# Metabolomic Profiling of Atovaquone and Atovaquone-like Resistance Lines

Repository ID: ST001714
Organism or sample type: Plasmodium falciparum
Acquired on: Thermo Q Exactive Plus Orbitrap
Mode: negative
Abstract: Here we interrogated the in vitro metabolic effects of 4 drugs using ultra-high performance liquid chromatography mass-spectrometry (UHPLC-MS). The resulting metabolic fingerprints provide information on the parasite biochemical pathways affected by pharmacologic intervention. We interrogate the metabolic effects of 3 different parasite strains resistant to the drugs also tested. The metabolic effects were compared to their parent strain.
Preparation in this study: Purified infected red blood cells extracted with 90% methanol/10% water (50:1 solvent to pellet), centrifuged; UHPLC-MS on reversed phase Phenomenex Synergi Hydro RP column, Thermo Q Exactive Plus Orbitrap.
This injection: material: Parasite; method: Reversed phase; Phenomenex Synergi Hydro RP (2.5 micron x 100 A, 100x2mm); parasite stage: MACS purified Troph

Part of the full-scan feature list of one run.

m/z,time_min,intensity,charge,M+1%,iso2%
309.255,20.10,1.5e5,1,18,-
377.258,20.10,1.4e5,-,-,-
529.448,20.10,1.0e5,1,31,-
467.244,20.10,9.5e4,1,32,-
401.303,20.11,5.2e5,1,22,-
413.104,20.11,4.7e5,1,21,7
371.292,20.11,3.7e5,1,22,-
381.276,20.11,2.2e5,1,25,-
441.297,20.11,1.7e5,1,24,-
389.258,20.12,4.6e5,1,21,33
435.287,20.12,2.6e5,1,26,-
580.434,20.12,1.3e5,1,33,-
353.281,20.13,4.8e5,1,20,-
485.233,20.13,3.2e5,1,25,-
416.277,20.13,1.7e5,-,-,-
361.250,20.13,1.4e5,1,27,-
441.334,20.13,1.3e5,1,24,-
457.402,20.14,1.1e5,1,30,-
494.464,20.15,1.6e5,-,-,-
988.932,20.15,1.4e5,1,23,-
444.308,20.15,1.3e5,1,21,-
471.967,20.15,1.1e5,-,-,-
391.274,20.16,4.7e5,1,21,33
487.249,20.16,3.2e5,1,26,-
418.293,20.16,2.1e5,-,-,-
619.437,20.16,9.3e4,-,-,-
438.359,20.17,4.6e5,1,27,-
255.208,20.17,1.1e5,-,-,-
371.256,20.18,1.9e5,1,21,-
443.386,20.18,1.6e5,1,28,-
467.302,20.19,1.1e5,1,27,-
270.208,20.20,6.9e5,1,17,-
407.281,20.20,2.9e5,1,22,8
376.233,20.20,1.4e5,-,-,-
399.287,20.21,4.6e5,1,23,-
466.366,20.21,1.1e5,1,32,-
339.266,20.22,1.8e5,1,20,-
285.207,20.22,1.0e5,-,-,-
437.339,20.23,2.8e5,1,28,-
288.218,20.23,2.5e5,1,18,-
297.153,20.23,1.6e5,1,20,-
465.298,20.23,9.9e4,-,-,-
375.266,20.25,3.2e5,1,26,-
471.381,20.25,2.1e5,1,31,-
335.211,20.25,9.7e4,-,-,-
405.314,20.29,1.6e5,1,19,-
465.334,20.29,1.4e5,-,-,-
320.224,20.29,1.0e5,-,-,-
302.234,20.30,7.2e5,1,16,-
408.259,20.30,1.4e5,-,-,-
423.287,20.30,1.0e5,1,24,-
568.543,20.31,6.9e5,1,38,7
393.349,20.31,5.7e5,1,27,-
340.214,20.31,2.9e5,1,20,-
280.192,20.31,2.1e5,1,20,-
397.308,20.31,1.9e5,1,24,-
409.344,20.32,1.1e5,1,22,-
415.355,20.33,3.6e5,1,25,-
359.256,20.34,3.5e5,1,20,-
518.961,20.34,2.9e5,-,-,-
298.239,20.34,1.2e5,1,19,-
447.324,20.34,1.1e5,1,37,-
254.249,20.35,1.9e5,1,18,-
269.213,20.36,3.8e5,1,20,-
419.293,20.37,1.7e5,-,-,-
463.301,20.37,1.5e5,1,26,-
481.402,20.39,3.2e5,1,29,-
477.334,20.39,1.2e5,1,30,-
347.264,20.40,1.0e5,-,-,-
298.203,20.41,2.0e5,1,18,-
411.324,20.41,1.2e5,1,26,-
309.175,20.42,5.5e5,1,14,-
401.258,20.42,1.8e5,1,25,32
355.297,20.46,5.4e5,1,23,-
385.344,20.46,2.8e5,1,25,-
427.282,20.46,2.4e5,1,22,-
421.308,20.48,1.9e5,1,25,-
361.263,20.49,2.7e5,1,19,31
328.250,20.49,2.4e5,1,22,-
676.164,20.49,1.7e5,1,36,-
279.164,20.49,1.6e5,1,14,-
498.428,20.49,1.2e5,1,29,-
443.350,20.49,1.0e5,1,25,-
391.274,20.50,4.7e5,1,22,29
325.287,20.50,4.0e5,1,22,-
386.292,20.50,3.5e5,1,22,-
401.303,20.50,1.7e5,1,26,-
418.293,20.50,1.4e5,-,-,-
473.396,20.50,1.4e5,1,28,-
487.249,20.50,1.3e5,1,23,-
389.282,20.50,1.3e5,1,33,-
412.271,20.50,1.1e5,1,23,-
413.339,20.50,1.0e5,1,26,-
283.239,20.51,7.4e5,1,17,-
455.386,20.55,6.1e5,1,28,4
311.169,20.55,4.5e5,1,19,5
271.228,20.55,3.9e5,1,18,-
297.244,20.55,1.2e5,1,17,-
378.339,20.55,9.7e4,1,25,-
376.323,20.55,9.6e4,1,27,-
